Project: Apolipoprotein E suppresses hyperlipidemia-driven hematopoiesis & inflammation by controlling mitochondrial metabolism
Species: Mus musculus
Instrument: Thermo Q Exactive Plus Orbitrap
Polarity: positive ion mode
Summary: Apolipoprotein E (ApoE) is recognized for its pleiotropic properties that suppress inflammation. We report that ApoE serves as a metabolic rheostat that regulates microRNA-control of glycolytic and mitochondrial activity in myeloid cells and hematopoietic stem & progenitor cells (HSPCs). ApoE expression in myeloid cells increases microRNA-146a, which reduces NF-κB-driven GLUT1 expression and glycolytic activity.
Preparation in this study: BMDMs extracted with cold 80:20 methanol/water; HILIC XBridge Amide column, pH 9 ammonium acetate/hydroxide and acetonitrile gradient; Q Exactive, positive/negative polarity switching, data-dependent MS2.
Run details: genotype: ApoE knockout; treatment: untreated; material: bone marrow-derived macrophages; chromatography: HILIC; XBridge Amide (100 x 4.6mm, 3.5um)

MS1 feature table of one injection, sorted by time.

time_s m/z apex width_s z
523 149.0034 5.1e4 12 -
525 189.0301 8.4e5 17 -
525 273.0181 5.4e5 15 -
525 126.0295 3.5e5 15 -
525 139.0978 3.3e5 8 -
525 175.1076 2.5e5 13 -
525 224.0945 2.4e5 23 -
525 276.1437 1.5e5 22 -
525 265.0164 1.1e5 15 -
525 125.9838 9.7e4 12 -
526 518.0917 1.1e6 12 1
526 393.0769 1.0e6 12 -
526 523.0474 8.7e5 12 1
526 171.0761 7.9e5 7 -
526 126.0154 7.0e5 12 -
526 626.0785 5.9e5 10 -
526 330.0094 4.3e5 17 -
526 106.0862 3.5e5 12 -
526 773.0740 3.5e5 10 -
526 126.0062 3.3e5 12 -
526 126.0140 3.3e5 12 -
526 126.0114 2.7e5 10 -
526 126.0393 2.5e5 8 -
526 126.0123 2.2e5 10 -
526 182.0481 1.7e5 10 -
526 395.0726 1.7e5 7 -
526 174.0136 1.6e5 13 -
526 314.0318 1.5e5 15 -
526 811.0266 1.5e5 8 -
526 628.0744 1.5e5 10 -
526 270.0098 1.5e5 10 -
526 252.0343 1.3e5 8 -
526 334.0374 1.3e5 7 -
526 643.1047 1.1e5 8 -
526 279.0929 1.0e5 101 -
526 775.0691 9.6e4 7 -
526 168.0478 9.0e4 8 -
526 402.0601 9.0e4 8 -
526 130.0219 8.0e4 15 -
526 125.3654 7.6e4 13 -
